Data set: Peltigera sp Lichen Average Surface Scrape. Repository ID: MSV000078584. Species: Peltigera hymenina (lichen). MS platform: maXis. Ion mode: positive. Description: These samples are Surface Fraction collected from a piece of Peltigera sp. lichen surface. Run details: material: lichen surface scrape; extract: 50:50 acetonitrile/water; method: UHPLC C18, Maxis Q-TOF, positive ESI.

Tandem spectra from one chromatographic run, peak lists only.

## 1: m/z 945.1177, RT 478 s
605.105:999 606.109:274 607.103:121 631.086:128 633.102:187 651.098:124 679.104:164 680.123:137 681.111:111 685.982:91 703.103:130 704.116:99 721.110:113 783.108:111

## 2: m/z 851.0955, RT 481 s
555.071:120 573.077:331 574.083:148 601.070:999 602.072:257 603.089:183 619.087:116 699.078:740 700.080:657 701.086:187 702.093:169 717.083:344 718.090:112 851.100:129

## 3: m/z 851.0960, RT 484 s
527.073:109 555.068:148 573.079:402 591.109:101 601.074:999 602.075:275 603.094:256 619.092:103 671.069:137 699.075:759 700.081:573 701.089:194 717.087:599 718.089:259

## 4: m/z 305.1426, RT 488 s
153.022:892 167.033:785 187.092:892 201.034:839 205.172:785 224.984:785 229.077:946 241.066:821 263.164:839 267.053:892 277.092:999 279.070:839 280.035:982 289.033:821

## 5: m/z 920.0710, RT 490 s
163.031:729 249.145:554 554.006:554 565.959:756 585.559:554 616.828:580 622.059:554 677.995:999 695.413:554 699.076:661 748.274:567 805.997:635 841.480:648 864.991:554

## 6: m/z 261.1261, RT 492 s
45.026:64 129.110:78 136.072:70 145.974:66 158.058:85 215.014:71 215.070:66 226.920:60 227.924:57 228.048:59 230.075:63 246.045:63 259.147:100 261.129:999

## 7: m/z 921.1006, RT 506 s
157.008:584 311.058:358 627.096:785 628.064:415 645.102:767 655.074:716 673.088:999 691.102:377 692.109:389 777.114:408 789.098:477 790.107:597 807.109:389 919.077:635

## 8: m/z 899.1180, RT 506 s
603.083:460 604.094:340 605.110:999 606.109:205 633.090:456 634.100:266 701.103:245 703.110:313 704.120:213 719.108:454 746.088:277 747.093:203 763.088:213 765.109:425

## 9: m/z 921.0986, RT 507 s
605.100:346 609.078:437 627.089:360 645.119:514 655.069:360 657.075:351 673.104:999 689.068:355 691.098:451 789.106:677 790.112:351 791.119:331 807.119:725 919.085:351

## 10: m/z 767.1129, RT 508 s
531.100:119 535.109:72 587.109:86 588.097:72 603.091:82 605.107:999 606.108:513 632.108:71 633.101:985 634.099:280 635.106:89 703.107:178 704.117:109 721.113:141

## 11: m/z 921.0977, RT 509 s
605.121:480 627.071:400 633.114:533 634.106:404 655.077:557 673.096:628 674.089:366 691.105:428 789.095:994 806.104:461 807.111:666 808.103:461 919.096:433 921.107:999

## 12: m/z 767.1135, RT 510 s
515.110:74 535.100:92 559.102:159 587.099:124 605.106:999 606.108:563 607.113:92 609.110:74 631.094:81 633.102:667 634.096:133 635.107:84 703.110:154 704.112:103

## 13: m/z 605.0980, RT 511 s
227.041:41 321.127:62 323.175:41 378.089:44 406.080:41 468.100:91 469.108:53 486.103:42 492.566:44 503.110:42 513.089:74 514.101:55 532.105:52 605.106:999

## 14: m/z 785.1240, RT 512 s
267.068:64 559.092:60 587.103:139 603.098:99 604.088:109 605.104:999 606.107:305 607.119:118 623.100:62 633.104:98 634.086:70 651.115:179 652.108:199 703.110:59

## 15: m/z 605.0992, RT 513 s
386.383:37 457.103:40 467.092:44 485.104:106 486.117:50 487.101:61 508.067:48 513.097:66 514.104:74 515.108:72 531.108:56 559.107:47 588.095:41 605.107:999

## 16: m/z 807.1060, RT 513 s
267.058:101 515.700:99 605.106:112 645.097:103 646.104:110 673.088:211 674.102:120 691.112:128 709.003:101 721.132:99 737.072:114 789.317:93 805.092:136 807.113:999

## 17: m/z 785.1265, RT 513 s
268.071:92 561.123:85 603.089:75 604.096:90 605.106:999 606.106:356 607.115:203 622.101:86 633.102:145 649.113:71 651.115:236 653.110:73 703.110:110 749.112:72

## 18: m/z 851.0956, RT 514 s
556.066:133 573.078:420 601.074:836 602.080:273 603.090:373 604.099:131 619.089:132 699.075:999 700.078:413 701.085:328 702.094:212 717.088:557 718.087:237 719.102:215

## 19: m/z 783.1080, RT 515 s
267.067:130 603.101:106 605.106:999 606.106:307 607.101:126 619.088:70 621.170:67 624.125:91 633.093:140 634.114:75 651.117:191 703.108:72 748.111:70 749.110:69

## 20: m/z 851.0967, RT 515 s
573.076:454 574.080:202 585.075:150 601.074:856 602.075:326 603.091:352 619.088:172 699.075:999 700.082:393 701.093:484 703.103:176 717.086:529 718.088:264 719.099:303

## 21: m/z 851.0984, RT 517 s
573.081:521 601.075:749 602.076:288 603.088:446 604.093:232 699.077:999 700.080:437 701.090:574 702.095:217 703.103:156 717.084:756 718.092:201 719.097:280 851.108:184

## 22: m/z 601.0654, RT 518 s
113.031:307 282.139:327 412.050:314 427.085:327 454.074:365 485.097:615 487.117:416 500.086:410 503.117:429 513.098:999 515.108:320 531.094:749 532.109:455 590.611:391

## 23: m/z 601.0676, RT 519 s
238.062:360 342.046:382 444.015:375 454.138:426 457.122:419 469.099:698 470.036:375 498.103:375 513.097:786 514.106:999 531.106:595 532.117:705 559.102:441 587.090:375

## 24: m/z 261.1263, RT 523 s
91.054:64 131.081:53 133.078:67 141.072:53 156.000:50 178.918:55 194.989:50 203.103:98 213.052:50 217.128:69 220.087:61 222.055:50 259.108:56 261.129:999

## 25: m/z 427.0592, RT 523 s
157.103:144 180.158:152 211.084:125 225.228:146 236.045:216 241.042:116 265.048:656 266.054:131 284.022:119 293.042:999 294.044:157 295.063:174 345.045:197 359.048:165

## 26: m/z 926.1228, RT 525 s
605.095:115 627.085:109 645.090:140 655.080:189 656.085:110 673.097:293 674.102:162 789.101:274 790.101:145 808.113:103 922.007:461 923.003:235 923.121:999 924.131:773

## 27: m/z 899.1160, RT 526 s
603.088:337 605.107:999 606.106:270 631.085:146 633.102:883 634.105:283 701.086:135 703.109:370 721.117:272 739.130:139 749.123:147 765.103:327 767.125:217 899.125:175

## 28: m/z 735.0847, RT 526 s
263.047:86 559.102:98 601.053:103 602.085:86 603.094:263 604.098:230 605.110:999 606.105:270 619.077:105 621.112:192 701.094:100 702.177:100 703.112:172 704.097:134

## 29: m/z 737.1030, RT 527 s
157.136:113 163.041:135 513.087:162 573.077:135 575.091:236 603.095:362 604.107:169 605.104:999 606.111:496 621.113:186 701.079:127 702.091:111 703.108:274 704.106:213

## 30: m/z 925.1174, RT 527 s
605.104:135 627.086:125 645.096:125 655.078:137 789.102:131 791.101:93 807.112:148 921.112:126 921.187:97 922.014:999 922.101:131 923.018:324 923.131:617 925.125:141

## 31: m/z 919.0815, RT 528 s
605.112:390 606.092:320 627.065:350 645.094:558 655.069:406 672.076:284 673.095:999 691.116:477 692.112:360 759.094:365 787.086:340 789.114:553 803.095:299 807.110:441

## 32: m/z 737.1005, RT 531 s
295.058:253 296.059:107 451.073:118 513.095:117 573.083:142 575.091:128 603.088:268 604.096:224 605.104:999 606.121:280 621.094:137 703.099:148 721.123:133 726.611:118

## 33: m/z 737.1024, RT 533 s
224.273:86 286.226:90 295.059:147 513.085:97 558.088:87 575.089:187 603.083:161 604.107:165 605.102:999 606.111:305 607.110:137 621.102:186 623.119:105 703.103:145

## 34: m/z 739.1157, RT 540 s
295.056:138 514.113:99 531.102:127 574.091:112 575.106:105 589.113:96 603.091:305 604.094:164 605.109:999 606.111:580 607.118:143 623.114:109 702.100:118 703.113:320

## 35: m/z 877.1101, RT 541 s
317.043:83 451.060:203 452.068:110 605.112:167 606.097:93 627.083:335 628.088:146 645.094:143 703.103:94 743.101:142 744.101:80 761.108:105 875.095:266 877.120:999

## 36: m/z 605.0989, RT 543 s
295.062:23 406.081:21 460.107:20 469.107:31 485.103:58 487.118:63 513.093:105 514.098:53 515.109:23 531.110:67 532.112:21 533.121:21 587.103:25 605.107:999

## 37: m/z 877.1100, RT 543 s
431.076:98 605.101:430 609.078:124 627.091:636 628.084:277 629.094:114 645.096:458 646.108:133 703.122:113 743.089:162 761.112:124 762.120:92 875.098:328 877.120:999

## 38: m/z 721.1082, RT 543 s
451.061:124 469.125:148 495.091:119 513.095:190 531.101:210 559.100:179 587.101:276 591.100:127 605.107:999 606.105:329 701.097:164 703.107:769 704.103:361 719.115:190

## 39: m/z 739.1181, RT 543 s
295.055:55 469.108:38 513.093:56 531.094:40 559.099:48 575.096:32 603.089:74 604.088:45 605.106:999 606.110:283 607.104:95 623.115:37 703.110:167 704.101:63

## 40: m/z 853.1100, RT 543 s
601.073:232 603.088:568 604.097:249 605.106:999 606.108:279 699.070:179 701.090:343 702.097:128 703.105:677 704.110:267 719.101:243 720.108:118 721.117:321 722.122:152

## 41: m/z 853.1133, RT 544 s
587.092:108 601.075:130 603.090:385 604.095:161 605.106:999 606.112:352 701.092:246 702.094:129 703.105:685 704.111:265 719.098:156 721.118:212 739.126:102 740.134:98

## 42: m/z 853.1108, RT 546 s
601.075:158 603.089:425 604.095:199 605.104:999 606.110:299 607.110:89 699.072:136 701.090:362 702.092:123 703.105:631 704.111:210 719.098:245 721.116:189 739.127:158

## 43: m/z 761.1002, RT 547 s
173.126:71 313.062:119 449.047:110 451.062:204 513.061:81 605.104:268 606.090:84 627.088:249 628.089:84 678.120:68 691.077:85 731.118:71 759.086:73 761.106:999

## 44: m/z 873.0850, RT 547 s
605.109:305 621.105:224 627.085:452 645.105:425 703.106:533 704.107:265 721.120:176 741.086:210 743.097:999 744.105:423 759.095:353 761.109:558 762.102:260 873.093:335

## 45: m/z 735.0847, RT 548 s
295.066:34 485.099:50 531.102:101 575.101:58 576.080:39 587.096:69 603.093:137 604.087:88 605.105:999 606.107:198 703.106:156 704.111:41 720.098:34 721.103:36

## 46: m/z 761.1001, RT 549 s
295.055:113 318.044:93 447.044:95 451.067:403 603.083:158 605.101:265 606.120:158 607.100:145 623.116:100 627.087:235 628.087:248 629.095:130 677.033:95 761.109:999

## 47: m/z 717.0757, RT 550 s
171.144:106 451.058:160 452.066:244 469.103:114 513.088:252 550.123:131 559.097:107 587.091:314 588.102:114 603.080:143 605.101:999 606.105:397 703.107:781 704.106:159

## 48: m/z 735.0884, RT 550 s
557.083:40 575.106:69 576.091:34 587.099:37 603.090:139 604.098:89 605.107:999 606.106:211 622.103:36 623.122:33 701.081:34 703.109:293 704.110:51 719.100:44

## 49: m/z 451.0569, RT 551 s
137.019:61 157.113:48 185.113:138 267.064:61 278.049:48 295.056:283 296.057:68 317.039:632 318.046:73 335.026:57 353.062:52 396.027:50 449.044:213 451.061:999

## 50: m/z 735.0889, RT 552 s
487.107:50 513.095:53 531.103:46 560.114:45 575.088:51 603.093:177 604.095:108 605.106:999 606.110:299 621.104:47 692.109:54 701.101:45 703.101:202 721.114:73

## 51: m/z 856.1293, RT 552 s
603.091:368 604.096:178 605.104:999 606.105:305 607.109:96 701.089:367 702.091:154 703.107:907 704.105:312 719.101:166 720.105:123 721.114:269 722.122:113 739.129:143

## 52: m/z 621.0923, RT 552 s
263.040:102 357.048:95 406.072:96 423.108:84 481.047:89 508.367:91 513.089:178 531.082:215 587.104:133 603.087:133 604.092:111 605.102:999 606.104:448 619.084:104

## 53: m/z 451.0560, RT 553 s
185.115:324 186.112:75 217.031:103 221.058:81 295.057:144 317.042:734 318.043:183 336.042:87 337.046:121 339.026:75 349.045:75 449.049:274 449.189:103 451.062:999

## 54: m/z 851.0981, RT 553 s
573.077:201 601.075:255 602.079:128 603.091:692 604.094:352 605.106:999 606.109:245 699.080:281 701.092:487 702.090:191 703.107:884 704.110:209 719.097:344 721.119:243

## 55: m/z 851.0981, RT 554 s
573.078:210 601.075:267 603.090:541 604.095:297 605.106:999 606.110:253 699.077:344 701.090:601 702.093:271 703.105:809 704.111:318 719.102:341 721.121:392 739.131:197

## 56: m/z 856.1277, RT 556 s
603.089:240 604.094:112 605.107:999 606.108:392 607.109:99 701.091:321 702.092:145 703.109:813 704.112:259 705.113:115 719.102:95 721.117:232 722.114:109 739.126:111

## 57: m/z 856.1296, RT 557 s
603.090:392 604.091:150 605.106:999 606.109:386 607.110:95 701.091:232 702.092:110 703.107:825 704.110:251 705.113:89 719.102:82 721.117:305 722.118:84 739.124:121

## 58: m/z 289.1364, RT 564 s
164.056:68 165.016:50 190.046:51 197.126:51 207.066:50 226.056:60 227.073:92 242.092:65 268.925:50 269.076:51 271.060:58 287.125:198 287.210:59 289.139:999

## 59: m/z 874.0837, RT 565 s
153.098:283 605.115:322 627.110:488 628.101:287 645.103:728 703.118:287 737.101:389 743.096:995 745.110:256 757.083:248 761.112:999 845.115:271 859.092:248 874.082:460

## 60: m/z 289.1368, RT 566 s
122.988:99 127.051:78 157.098:76 164.102:75 164.807:97 180.088:76 227.064:80 248.065:78 250.006:83 268.791:76 269.134:84 271.063:84 287.124:255 289.140:999

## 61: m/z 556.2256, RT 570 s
58.080:86 161.128:125 229.097:87 231.127:120 287.124:128 289.142:999 290.144:144 307.152:83 326.073:75 334.100:74 427.188:262 478.122:78 525.230:75 556.226:97

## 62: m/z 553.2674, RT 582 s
130.048:133 144.078:101 145.066:139 245.128:85 250.114:90 273.110:99 275.080:85 287.125:725 288.126:136 289.142:999 290.075:130 290.143:194 427.188:109 428.200:141

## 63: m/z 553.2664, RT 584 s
141.044:112 177.032:117 189.122:86 269.043:89 274.103:113 287.126:306 288.132:125 289.141:999 290.145:186 291.164:115 305.144:100 307.147:127 431.523:98 481.189:138

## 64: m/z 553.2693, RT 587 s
144.949:46 199.069:64 252.065:41 287.124:160 288.125:50 289.051:58 289.141:999 290.142:152 324.084:61 364.101:43 389.032:50 394.204:44 419.212:66 427.200:46

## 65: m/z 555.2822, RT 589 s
130.047:59 177.025:63 187.102:48 213.130:48 233.085:42 287.126:49 287.969:42 289.140:999 290.141:180 291.114:51 291.153:74 307.153:49 324.087:77 427.191:73

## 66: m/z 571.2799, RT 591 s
129.061:67 195.039:73 261.139:82 281.087:67 284.941:69 289.137:275 305.134:999 306.135:258 307.137:80 308.155:66 397.245:69 422.061:73 506.117:69 550.291:120

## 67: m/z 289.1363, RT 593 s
143.086:41 195.852:51 198.045:37 200.991:44 215.938:37 219.948:40 220.194:36 225.255:37 231.131:53 245.152:60 277.283:46 284.972:37 287.126:149 289.140:999

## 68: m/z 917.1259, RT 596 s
113.029:679 143.079:653 153.983:639 169.047:613 235.058:613 466.074:626 517.070:719 519.081:653 547.083:653 765.113:679 855.183:639 859.075:719 909.935:613 915.133:999

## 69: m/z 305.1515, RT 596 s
127.038:91 149.093:87 161.100:93 168.094:89 183.113:115 217.132:108 231.133:210 244.881:98 251.077:98 264.142:93 276.071:84 303.121:140 303.153:86 305.155:999

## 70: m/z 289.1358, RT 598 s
145.038:52 153.093:29 179.059:29 180.059:29 195.037:29 198.056:32 225.141:30 231.141:39 247.130:34 249.140:36 271.055:46 287.076:32 287.130:87 289.140:999

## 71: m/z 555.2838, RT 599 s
145.061:96 177.036:81 231.137:109 263.113:88 287.122:212 289.140:999 290.145:279 291.151:75 292.088:80 306.081:97 426.177:91 427.189:120 428.207:110 481.198:88

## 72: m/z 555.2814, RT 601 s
162.140:75 178.019:78 231.142:113 250.123:73 256.041:75 270.059:82 287.126:229 288.075:79 289.139:999 290.142:222 291.113:95 291.153:79 395.058:73 439.147:109

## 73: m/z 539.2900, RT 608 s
184.933:116 213.028:104 271.124:114 273.145:579 278.145:110 289.140:999 290.141:214 291.158:125 307.145:123 309.158:131 310.121:102 324.762:104 409.183:170 537.255:114

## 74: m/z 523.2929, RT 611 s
95.984:74 102.955:77 167.101:84 185.955:76 209.816:82 271.128:320 273.143:999 274.147:173 275.161:82 277.146:72 289.138:101 392.017:73 518.328:72 521.532:96

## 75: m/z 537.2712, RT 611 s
185.120:106 223.174:97 244.927:93 273.136:91 275.017:115 287.125:349 288.127:186 288.162:104 289.140:999 290.140:316 307.140:137 328.074:91 413.169:93 483.284:91

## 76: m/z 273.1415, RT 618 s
135.120:79 137.152:62 149.105:82 158.060:60 158.958:66 159.111:64 200.103:75 202.005:71 211.023:70 216.037:74 244.119:66 263.102:70 271.127:95 273.145:999

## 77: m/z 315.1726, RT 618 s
91.054:85 135.041:73 145.028:69 195.117:69 214.122:72 227.101:69 243.072:69 253.176:79 271.163:70 273.145:999 274.143:246 291.156:185 292.157:101 315.176:261

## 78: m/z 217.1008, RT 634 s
93.065:72 141.067:81 142.073:116 143.087:80 145.101:72 153.083:87 157.098:180 173.098:72 175.118:77 183.009:95 184.082:90 187.156:130 194.978:87 217.104:999

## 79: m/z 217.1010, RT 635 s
130.073:63 131.024:61 142.078:231 145.100:143 146.104:100 157.101:163 158.103:104 159.971:69 166.077:62 175.077:63 187.151:121 215.047:65 215.140:57 217.105:999

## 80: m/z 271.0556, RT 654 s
95.049:70 96.985:85 137.931:62 145.064:55 147.047:72 153.085:63 153.803:57 158.960:65 163.041:55 182.885:56 188.122:61 207.046:63 217.160:60 271.059:999

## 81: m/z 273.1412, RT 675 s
52.049:522 135.945:513 158.956:715 172.857:504 174.121:513 188.144:467 199.079:614 211.095:532 212.100:477 232.060:504 233.154:724 255.066:605 271.127:944 271.156:999

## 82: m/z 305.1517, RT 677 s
118.843:64 131.086:76 135.083:80 150.054:68 153.021:91 168.089:77 194.778:73 241.244:91 271.162:64 279.265:79 285.156:74 288.159:71 290.186:65 305.155:999

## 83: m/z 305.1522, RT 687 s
133.105:52 163.111:51 175.126:55 201.121:51 226.131:57 235.871:65 267.303:53 271.114:59 274.064:53 284.037:69 287.174:65 291.884:56 303.122:75 305.156:999

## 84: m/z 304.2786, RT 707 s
65.066:33 126.944:32 127.908:29 164.996:30 233.760:35 245.205:33 251.996:31 255.092:32 256.263:110 265.155:31 274.044:33 291.174:29 302.209:35 304.283:999

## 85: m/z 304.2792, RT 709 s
70.942:33 122.079:33 154.005:36 159.018:31 208.207:35 242.216:34 256.149:33 256.262:217 265.042:32 276.012:37 277.124:35 281.174:31 302.209:69 304.283:999

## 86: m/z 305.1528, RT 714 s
122.069:46 135.115:44 138.050:40 189.141:39 192.833:39 216.997:40 221.136:43 224.022:47 224.055:47 237.202:43 249.145:66 280.870:46 287.111:40 305.156:999

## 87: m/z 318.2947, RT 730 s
89.970:84 93.072:90 136.126:77 167.084:87 190.117:80 190.936:111 223.097:99 252.287:82 264.258:153 296.222:80 300.288:169 301.144:89 316.317:312 318.298:999

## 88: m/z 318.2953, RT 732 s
96.080:58 106.084:94 109.102:59 130.028:67 205.094:61 261.155:61 267.126:84 275.034:58 282.276:83 290.885:63 298.257:75 300.286:79 305.101:57 316.320:999

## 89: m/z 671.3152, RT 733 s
98.084:97 173.090:88 185.098:84 211.063:84 259.123:86 307.229:97 380.079:99 410.459:108 415.150:88 457.222:91 569.082:88 623.702:104 669.404:112 671.325:999

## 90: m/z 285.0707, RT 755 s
153.018:61 166.103:34 168.928:39 191.872:43 216.131:36 233.234:46 242.055:285 243.062:91 267.159:35 270.051:283 271.048:38 283.123:35 283.174:54 285.074:999

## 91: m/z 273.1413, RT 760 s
110.074:58 130.033:65 148.031:59 181.826:77 184.988:65 193.813:63 242.108:60 245.118:70 246.045:60 246.101:68 254.077:79 257.246:59 271.135:72 273.145:999
